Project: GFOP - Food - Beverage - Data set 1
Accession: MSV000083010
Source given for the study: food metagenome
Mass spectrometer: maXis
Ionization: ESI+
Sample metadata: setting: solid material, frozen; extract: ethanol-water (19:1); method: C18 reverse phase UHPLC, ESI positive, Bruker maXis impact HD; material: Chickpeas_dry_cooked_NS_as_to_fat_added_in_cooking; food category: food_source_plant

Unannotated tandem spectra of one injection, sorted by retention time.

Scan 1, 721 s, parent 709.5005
495.2686:7
551.3255:11
607.3955:7
641.5126:100
642.5141:47
643.5178:9
663.4479:8
705.8076:12
706.1367:20
706.4714:10

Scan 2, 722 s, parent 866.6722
863.4871:1
866.6712:100

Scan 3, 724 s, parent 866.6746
283.0195:2
286.9924:1
863.4981:2
864.4954:1
866.6711:100

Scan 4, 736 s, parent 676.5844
675.4305:5
676.4819:5
676.5854:100

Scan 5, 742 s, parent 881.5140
283.0193:100
284.0229:9
286.9906:29
304.9947:4
599.5048:18
600.5052:8
621.4872:9
878.4851:4
879.4976:34
881.5120:34

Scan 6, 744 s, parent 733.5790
351.2150:64
352.2192:11
664.5862:12
665.5850:5
733.5739:100

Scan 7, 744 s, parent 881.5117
283.0193:100
284.0226:8
286.9909:35
575.4966:3
599.5012:12
600.5053:7
621.4819:6
622.4950:4
879.5008:30
881.5144:30

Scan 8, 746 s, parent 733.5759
351.2141:46
352.2155:15
595.4710:7
664.5887:7
731.5697:6
733.5753:100

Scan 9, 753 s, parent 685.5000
90.9768:7
617.5121:100
618.5156:36
619.5200:12
682.5641:6

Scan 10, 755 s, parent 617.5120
477.9931:33
540.0084:55
558.0153:29
617.5084:100

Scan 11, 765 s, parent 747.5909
351.2145:68
352.2184:15
353.2187:2
397.3875:2
744.4902:7
744.8302:2
745.1626:2
745.4841:3
745.5698:2
747.5914:100

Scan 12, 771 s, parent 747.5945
349.1968:17
351.2148:62
352.2173:16
678.6000:23
744.1573:5
744.4962:5
744.8264:7
745.4902:8
745.5705:20
747.5897:100

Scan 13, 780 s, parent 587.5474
587.5496:100

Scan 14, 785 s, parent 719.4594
120.9656:22
263.2384:12
439.2256:8
599.5056:61
600.5051:32
601.5164:12
621.4849:100
622.4845:48
623.4931:14
719.4675:56

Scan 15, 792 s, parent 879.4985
263.2378:5
283.0187:100
286.9906:68
287.9937:5
305.0012:7
599.5041:47
600.5063:24
601.5115:6
621.4848:7
879.4987:74
